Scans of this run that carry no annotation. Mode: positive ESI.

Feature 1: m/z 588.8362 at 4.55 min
83.053 7
89.058 9
125.095 24
133.083 12
171.099 8
189.111 11
197.115 9
215.128 100
217.128 7
227.126 8
245.138 9
259.151 8
303.187 7
343.179 7
397.234 8
495.772 8
569.332 12
585.276 7
585.358 14
586.327 8
586.346 9
587.332 40

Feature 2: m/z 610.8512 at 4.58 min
89.060 12
121.077 12
125.096 10
127.078 7
133.086 16
189.105 10
199.135 10
215.127 100
216.131 10
223.131 5
303.185 9
347.203 15
508.792 7
551.331 6
593.336 12
594.336 7
608.302 10
608.337 10
608.870 7
609.282 6
609.347 23
610.852 27

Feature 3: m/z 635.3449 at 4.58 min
79.055 5
89.062 10
97.102 6
125.094 8
133.083 17
171.102 6
177.112 5
189.112 6
199.134 10
215.126 62
216.131 6
259.153 14
293.211 5
303.180 5
530.813 7
615.346 10
615.849 5
632.330 19
632.413 5
632.856 24
633.353 24
635.344 100

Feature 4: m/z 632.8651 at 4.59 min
89.061 17
121.077 15
125.097 8
133.085 19
177.115 16
189.117 10
199.134 9
215.126 100
216.133 26
259.153 13
293.217 8
303.178 13
415.253 8
475.252 9
541.315 10
599.341 9
606.332 9
615.350 12
629.299 11
629.361 15
630.353 9
632.856 33

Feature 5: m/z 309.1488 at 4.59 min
91.057 9
122.037 8
131.049 8
133.065 18
137.059 19
147.038 13
147.082 9
157.068 8
161.061 19
162.067 14
164.076 9
185.095 7
187.080 8
193.122 10
207.110 7
213.092 8
235.073 15
249.126 8
267.102 12
291.133 8
291.191 13
309.146 100

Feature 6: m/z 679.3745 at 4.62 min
89.061 6
97.102 7
101.060 7
133.087 5
177.114 17
189.105 6
199.131 10
215.129 85
216.135 13
227.127 6
259.128 7
259.154 9
277.095 6
335.216 6
347.207 9
659.374 12
662.869 5
668.869 7
676.367 30
676.874 23
677.397 42
679.371 100

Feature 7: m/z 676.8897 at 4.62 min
89.061 14
97.098 7
133.086 21
189.115 18
197.119 7
215.129 100
216.130 17
259.155 10
263.080 9
293.206 13
304.171 7
385.169 7
574.321 9
659.871 7
668.889 9
673.385 12
673.872 8
674.339 8
674.397 10
674.885 7
675.359 22
676.887 47

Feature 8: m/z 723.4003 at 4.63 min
87.043 6
89.058 11
121.078 13
125.097 11
133.085 16
177.112 11
189.112 7
197.117 7
215.128 93
216.129 7
247.084 7
271.145 7
347.217 7
388.215 7
703.403 6
712.388 6
719.434 7
720.385 25
720.434 9
720.918 41
721.408 49
723.400 100

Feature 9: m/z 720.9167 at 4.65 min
83.084 27
89.058 25
121.074 16
125.096 18
133.096 24
171.136 28
177.113 25
215.129 100
239.158 20
259.148 26
261.131 19
379.241 22
693.425 18
695.362 21
703.392 23
717.393 28
717.864 20
718.414 32
718.892 23
718.952 24
719.311 38
720.926 46

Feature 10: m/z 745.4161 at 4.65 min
89.060 11
97.100 18
115.053 12
133.087 35
134.087 13
171.137 12
177.112 11
199.133 15
215.127 61
257.152 12
275.193 13
335.193 11
413.241 10
561.303 12
741.868 12
742.405 34
742.929 44
743.321 13
743.430 58
743.485 17
743.900 22
745.409 100

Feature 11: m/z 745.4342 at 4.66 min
89.058 25
123.078 15
125.098 19
133.087 83
171.138 24
177.112 32
187.101 15
215.127 95
251.129 26
259.155 26
299.147 23
303.180 14
413.230 16
499.243 18
593.830 17
728.423 14
734.419 17
741.947 18
742.401 57
742.930 67
743.357 28
743.416 100

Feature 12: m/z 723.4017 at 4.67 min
89.061 34
133.085 30
177.109 27
181.123 17
184.073 18
197.124 16
201.109 16
215.129 66
216.133 13
229.134 14
245.140 14
455.233 17
613.362 16
703.421 22
705.415 20
711.400 16
719.489 20
720.369 18
720.419 33
720.912 56
721.422 79
723.397 100

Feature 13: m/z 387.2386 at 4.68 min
81.072 3
105.071 3
134.107 4
137.096 3
199.105 8
203.143 3
209.149 4
224.130 5
232.160 4
249.068 3
260.119 4
263.083 3
272.163 3
292.199 3
316.144 4
317.269 3
351.216 4
351.261 5
355.700 3
370.746 3
371.295 4
387.236 100

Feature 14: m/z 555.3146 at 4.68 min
93.071 8
125.098 11
133.080 8
163.109 9
171.100 8
177.116 13
227.103 10
227.125 11
245.140 10
269.133 8
273.184 7
277.216 16
295.229 7
307.189 8
535.321 9
537.334 7
552.319 9
552.348 13
553.259 17
553.302 34
553.810 10
555.317 100

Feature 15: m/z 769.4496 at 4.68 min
99.048 9
133.087 10
145.104 8
167.071 8
173.117 8
215.129 31
238.150 11
251.080 12
304.068 8
347.184 17
365.236 8
405.226 8
470.231 12
597.915 8
765.411 10
765.943 15
766.396 14
766.934 12
767.325 8
767.421 56
767.911 22
769.458 100

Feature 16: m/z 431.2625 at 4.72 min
89.063 2
119.088 2
127.113 3
133.066 3
149.093 2
163.100 2
171.137 2
187.117 3
189.122 2
229.157 2
241.164 2
269.139 2
281.154 2
291.707 2
388.202 3
389.201 2
415.232 2
428.912 3
429.303 2
429.325 2
429.513 2
431.262 100

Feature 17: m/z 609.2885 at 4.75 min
89.059 11
125.059 8
125.099 11
143.106 14
199.135 11
201.116 12
215.130 20
245.066 9
245.135 12
281.141 8
309.199 9
317.207 9
333.178 9
367.212 9
421.178 9
423.207 13
584.335 8
591.316 11
606.337 15
606.846 19
607.315 23
609.285 100

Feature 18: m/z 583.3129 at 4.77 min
125.095 3
133.087 4
151.111 3
177.116 3
183.102 3
189.110 3
215.127 8
216.128 3
383.203 3
395.209 5
396.209 4
397.231 3
409.219 5
415.242 3
421.253 3
437.221 3
562.319 3
574.651 3
580.316 9
580.801 3
581.310 11
583.308 100

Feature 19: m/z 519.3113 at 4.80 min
101.061 4
117.060 4
134.089 4
159.118 3
171.141 6
177.116 5
197.134 4
213.116 4
263.086 3
265.129 3
284.122 4
324.275 5
359.237 5
379.168 4
461.245 4
503.305 3
516.321 7
516.385 4
517.200 4
517.306 18
517.784 4
519.317 100

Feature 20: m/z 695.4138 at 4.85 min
89.060 17
101.062 6
133.085 7
161.093 6
177.111 7
184.076 7
199.134 14
215.127 21
227.127 11
233.117 8
240.141 8
663.429 6
677.863 7
688.421 9
691.838 7
692.378 32
692.915 14
693.386 37
693.486 6
693.839 6
693.884 15
695.416 100

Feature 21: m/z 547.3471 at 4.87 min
97.104 15
125.096 23
143.106 20
171.098 19
189.114 22
217.142 14
227.125 10
245.141 16
275.200 12
359.242 38
360.243 14
369.228 40
370.227 13
387.239 100
388.242 27
433.289 12
511.328 16
529.339 65
530.339 16
544.333 13
545.334 28
547.353 56

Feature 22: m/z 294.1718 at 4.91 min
97.102 9
109.102 11
131.085 11
133.093 10
135.088 10
151.112 11
163.117 21
166.049 18
167.054 20
171.104 10
196.091 22
219.140 9
231.144 10
247.170 14
259.213 16
267.122 11
273.165 10
275.166 10
275.206 12
277.220 14
287.113 10
294.170 100

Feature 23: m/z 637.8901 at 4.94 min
89.060 21
133.099 21
171.104 21
177.111 36
179.108 37
189.116 20
199.131 26
215.129 65
217.135 20
239.164 30
243.155 20
259.166 28
308.193 19
387.217 20
412.234 21
545.276 19
634.370 66
634.864 36
635.320 44
635.378 100
635.884 39
636.373 22

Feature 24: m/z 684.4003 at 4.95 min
149.098 8
151.113 8
153.091 8
199.134 9
215.129 35
239.169 11
259.166 7
277.216 12
323.261 7
391.245 9
437.214 11
471.262 10
605.369 8
622.340 7
647.439 10
655.390 7
672.383 9
681.359 49
681.895 9
682.358 32
682.424 16
684.396 100

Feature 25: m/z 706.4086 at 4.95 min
89.062 21
97.103 11
171.105 11
177.112 15
191.110 16
197.117 14
199.131 16
215.126 49
225.148 12
239.164 21
349.158 11
627.366 13
644.396 14
685.397 20
703.321 11
703.408 49
703.887 12
704.320 10
704.368 16
704.415 26
704.724 11
706.411 100

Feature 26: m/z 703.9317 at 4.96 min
89.062 35
99.080 34
121.100 37
125.088 50
133.085 34
166.086 43
171.103 34
215.129 81
216.126 35
277.138 39
289.181 35
321.242 37
683.392 40
697.427 45
700.365 34
700.424 69
700.902 39
701.349 57
701.413 100
701.919 83
702.409 75
703.935 85

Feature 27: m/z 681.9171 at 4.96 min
89.060 22
127.073 14
133.088 38
163.114 14
171.103 25
215.125 100
227.125 21
239.164 25
267.117 17
277.212 18
303.183 27
319.225 14
339.248 16
582.331 15
602.326 14
678.392 31
679.336 46
679.389 52
679.445 18
679.905 31
680.340 25
680.387 44

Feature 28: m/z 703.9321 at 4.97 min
89.060 49
133.087 57
177.111 39
199.131 35
201.113 35
215.128 73
227.128 33
239.160 28
245.138 29
322.242 28
523.359 28
607.355 40
665.354 29
682.368 39
694.896 31
700.379 40
700.411 36
700.923 27
701.341 43
701.388 92
702.404 100
703.939 38

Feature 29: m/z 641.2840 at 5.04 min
133.087 14
147.120 11
149.093 12
171.098 14
177.116 12
213.113 12
215.124 17
227.057 12
227.129 48
245.070 34
263.080 20
301.096 10
401.212 13
453.178 30
455.234 12
471.196 17
625.334 13
638.350 14
638.402 15
639.342 54
639.421 13
641.282 100

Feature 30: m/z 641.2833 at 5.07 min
89.060 12
125.095 9
133.087 14
197.122 10
199.136 12
215.127 17
227.130 42
245.067 28
263.080 20
323.255 14
453.172 19
454.189 13
471.191 18
621.367 12
625.340 9
638.335 14
638.364 23
638.418 15
638.877 13
639.352 21
639.399 13
641.283 100

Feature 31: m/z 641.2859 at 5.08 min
133.082 16
191.100 10
199.134 11
215.141 14
219.138 12
227.058 12
227.129 28
245.067 19
251.080 11
323.260 14
335.221 12
345.153 10
453.179 28
577.334 12
626.288 11
637.408 12
638.325 15
638.386 27
638.848 21
639.331 43
639.410 22
641.284 100

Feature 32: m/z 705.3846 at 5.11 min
83.086 6
89.061 13
133.090 7
149.099 7
155.071 9
166.072 6
184.073 10
199.132 11
211.136 6
215.127 22
259.156 8
293.214 7
423.125 6
463.254 6
636.373 7
689.434 7
701.409 11
702.412 17
702.917 16
703.414 42
703.881 8
705.390 100

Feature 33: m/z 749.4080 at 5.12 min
89.060 14
95.053 7
177.116 7
184.073 11
215.125 24
221.134 9
237.148 8
255.162 8
287.152 8
409.176 7
479.249 9
493.265 8
650.830 8
729.431 10
730.432 8
739.418 7
746.404 9
746.483 8
746.914 13
747.398 30
747.454 25
749.403 100

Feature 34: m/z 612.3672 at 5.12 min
89.059 44
101.062 13
105.071 15
123.082 14
124.085 13
133.088 24
189.114 13
200.138 15
215.125 16
227.132 13
233.073 19
317.172 13
323.254 16
423.677 12
577.367 15
595.340 17
597.323 13
608.873 15
609.338 85
609.845 35
610.331 85
612.365 100

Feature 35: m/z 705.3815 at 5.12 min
87.044 10
89.061 24
107.087 11
133.082 11
177.114 27
187.129 12
215.131 40
233.134 10
447.227 9
523.313 11
635.866 9
685.412 11
687.376 11
701.413 19
701.880 16
702.394 31
702.915 27
703.392 35
703.436 41
703.498 9
703.869 9
705.388 100

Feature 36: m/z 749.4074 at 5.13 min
171.133 8
173.129 12
185.117 14
187.132 8
193.123 8
199.138 15
215.125 23
240.150 9
253.137 8
345.190 9
435.207 14
559.317 8
581.335 8
688.379 8
709.410 8
745.424 20
745.963 13
746.424 15
746.940 9
747.395 27
747.445 25
749.415 100

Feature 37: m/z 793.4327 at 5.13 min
199.132 6
215.126 17
228.124 6
255.156 6
301.101 10
333.190 6
396.252 6
415.223 8
481.318 10
507.284 6
515.281 7
643.357 5
706.978 6
747.454 5
783.457 6
789.467 21
789.945 6
790.469 17
790.971 9
791.436 19
791.511 7
793.434 100

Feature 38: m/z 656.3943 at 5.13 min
89.061 25
117.092 51
133.082 36
171.094 33
175.109 27
215.127 68
227.125 50
255.098 32
259.210 24
309.189 32
309.212 31
323.259 32
335.222 37
353.201 26
415.273 31
435.246 27
453.244 47
653.261 30
653.375 100
653.882 37
654.358 97
654.872 53

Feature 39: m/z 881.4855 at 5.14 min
133.087 11
199.132 7
201.113 10
215.129 11
393.184 7
451.243 8
470.313 7
516.253 8
556.292 7
631.362 7
774.456 7
821.439 7
865.487 8
869.473 7
877.512 16
877.597 8
878.510 14
878.531 16
878.993 10
879.485 22
879.523 18
881.491 100

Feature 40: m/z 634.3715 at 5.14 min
89.062 36
125.099 15
133.087 13
165.127 15
191.108 15
193.124 14
199.133 24
215.127 38
227.133 17
239.128 16
239.162 13
317.196 15
415.237 15
579.322 14
614.354 16
616.324 15
631.309 18
631.362 53
631.452 13
632.368 66
632.865 28
634.370 100

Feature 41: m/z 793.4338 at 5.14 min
133.085 25
151.109 11
173.115 12
199.135 13
215.129 28
251.119 10
335.222 11
339.250 10
447.234 10
479.229 11
530.276 13
570.818 11
625.330 14
779.363 11
789.456 34
790.373 12
790.413 11
790.461 16
791.396 12
791.468 36
791.916 13
793.435 100

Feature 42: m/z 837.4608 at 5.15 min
133.091 14
199.136 19
227.131 13
251.125 11
315.182 17
337.230 12
348.221 10
379.239 11
422.255 11
477.248 11
818.805 14
820.505 11
833.427 11
833.508 17
833.936 13
834.423 16
834.453 15
834.951 14
835.394 20
835.482 22
835.944 12
837.460 100

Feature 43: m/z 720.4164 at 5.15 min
89.061 25
133.086 41
159.107 23
184.075 34
189.112 27
199.135 36
215.126 79
321.243 21
339.262 24
377.234 21
497.286 20
692.926 21
710.374 23
711.407 21
714.393 25
716.412 31
717.338 26
717.397 80
717.895 36
717.924 43
718.343 29
718.409 100

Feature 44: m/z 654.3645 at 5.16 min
89.063 31
107.084 21
131.086 27
133.087 38
167.066 20
171.099 20
177.112 25
187.131 23
199.133 42
215.134 29
216.133 25
278.187 20
309.220 20
335.229 20
337.236 30
397.222 22
475.777 21
565.342 21
650.368 22
651.343 100
651.875 50
652.368 47

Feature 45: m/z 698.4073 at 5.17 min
135.115 27
187.111 23
189.111 24
199.129 25
215.130 100
227.129 25
239.171 24
283.152 31
337.236 35
383.243 25
431.230 29
445.243 25
539.334 29
676.392 24
678.950 23
680.385 33
691.376 23
694.383 23
695.392 35
695.869 39
695.914 45
696.396 45

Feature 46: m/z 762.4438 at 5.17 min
89.058 40
125.095 40
133.089 23
171.105 32
184.071 23
199.133 56
215.129 88
218.136 24
287.135 27
293.215 25
337.237 27
339.275 26
347.221 23
399.241 23
537.311 27
675.876 25
758.504 25
758.904 38
759.434 100
759.935 35
760.426 63
762.436 32

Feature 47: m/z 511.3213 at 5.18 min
119.078 8
133.087 18
135.077 9
165.090 9
171.150 7
183.120 9
199.132 11
221.134 17
273.193 11
323.256 10
334.204 11
347.681 11
369.225 8
466.302 8
477.299 9
479.350 8
493.326 10
495.326 9
508.279 16
508.598 8
509.300 23
511.323 100

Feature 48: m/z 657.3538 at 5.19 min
83.086 29
89.065 34
97.105 51
99.082 49
125.096 35
133.080 31
151.115 32
189.115 35
215.132 61
227.124 75
391.202 31
397.221 53
447.205 31
451.254 31
469.240 58
617.378 32
623.352 43
638.392 32
639.338 55
654.373 100
654.867 37
655.361 79

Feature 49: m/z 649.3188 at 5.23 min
87.044 14
89.061 10
111.083 11
133.085 15
133.099 12
199.133 23
203.116 10
209.115 12
215.132 14
323.254 18
331.189 13
335.210 17
459.229 10
611.398 13
629.427 12
645.417 17
646.364 21
646.424 27
646.877 19
647.364 54
647.436 19
649.325 100

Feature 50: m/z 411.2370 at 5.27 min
81.072 4
131.084 3
139.070 5
155.109 3
159.118 5
160.078 3
178.137 4
187.110 4
188.031 3
194.165 3
211.099 5
213.103 3
245.148 3
246.157 3
257.107 3
297.164 3
327.022 4
402.722 4
409.087 4
409.213 7
409.252 7
411.233 100

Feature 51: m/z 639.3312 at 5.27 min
87.042 17
133.087 41
151.110 17
167.109 17
177.114 15
181.127 25
199.127 43
215.128 35
227.126 35
259.196 16
321.235 22
323.259 17
325.274 30
370.240 15
451.218 20
453.241 20
621.347 15
635.875 18
636.389 100
636.891 59
637.350 38
637.394 89

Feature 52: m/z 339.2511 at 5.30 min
121.100 6
123.119 7
127.075 8
173.066 6
176.068 7
195.102 6
209.118 6
221.149 6
263.101 8
273.181 7
321.180 22
321.223 6
321.253 10
323.185 6
323.239 8
326.193 8
327.035 6
332.691 8
337.074 10
337.210 14
337.235 27
339.248 100

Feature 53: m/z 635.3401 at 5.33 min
133.089 13
155.071 7
171.145 8
177.113 17
199.137 12
207.059 9
215.126 8
325.274 13
367.251 9
415.239 9
447.237 8
475.234 9
616.415 9
619.395 8
621.385 8
626.328 8
627.342 8
632.369 20
632.440 13
632.851 14
633.356 42
635.341 100

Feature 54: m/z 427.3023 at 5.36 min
83.084 17
139.111 10
151.082 11
161.049 11
209.075 9
222.133 10
225.214 10
258.102 9
271.148 10
279.165 9
279.232 12
289.186 9
309.175 13
314.124 9
325.181 11
329.183 10
377.229 11
391.237 14
407.282 10
425.285 19
425.323 14
427.306 100

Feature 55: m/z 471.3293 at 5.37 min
89.060 4
95.086 5
133.087 4
155.140 5
164.110 3
167.108 3
189.163 4
199.134 3
211.059 4
215.116 3
275.192 4
376.289 3
387.148 3
435.318 6
437.326 4
453.340 3
454.348 3
455.345 4
468.302 4
468.330 4
469.293 13
471.330 100

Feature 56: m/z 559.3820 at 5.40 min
109.098 3
123.078 3
125.100 5
128.056 3
133.085 3
159.118 3
160.116 3
213.115 4
227.125 4
245.134 4
279.237 4
283.177 4
324.157 3
397.210 3
507.343 3
539.756 3
541.334 3
556.321 7
557.279 3
557.313 7
557.367 10
559.381 100

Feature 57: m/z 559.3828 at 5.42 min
89.057 3
133.086 5
139.072 4
181.098 3
215.125 4
227.130 9
245.148 3
278.229 4
315.202 3
349.202 3
355.290 3
379.211 3
465.302 3
469.326 3
538.305 4
539.343 3
543.314 5
556.351 7
556.806 3
557.302 7
557.362 13
559.383 100

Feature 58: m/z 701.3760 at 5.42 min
151.076 8
184.064 10
189.118 8
215.126 17
227.130 9
233.218 7
299.142 8
301.231 7
324.256 7
365.249 8
537.279 9
539.325 8
541.337 8
667.399 8
683.479 7
697.897 7
698.402 25
698.544 26
698.904 13
699.373 21
699.434 22
701.383 100

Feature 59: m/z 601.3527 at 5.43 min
89.058 37
189.111 40
215.128 39
222.154 21
227.127 90
245.137 22
255.133 21
325.273 55
397.214 22
413.244 50
414.261 28
415.232 70
425.230 21
566.331 29
583.350 65
585.342 26
590.343 28
598.329 39
598.851 27
599.365 100
599.419 31
599.852 37

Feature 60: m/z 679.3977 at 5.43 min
81.073 18
133.085 23
151.149 11
163.061 11
184.073 15
215.130 16
245.223 34
263.236 65
293.212 11
335.177 11
335.219 12
337.273 28
355.285 50
367.283 15
399.214 11
452.372 11
676.385 14
676.507 11
676.902 36
677.304 12
677.400 100
677.895 11
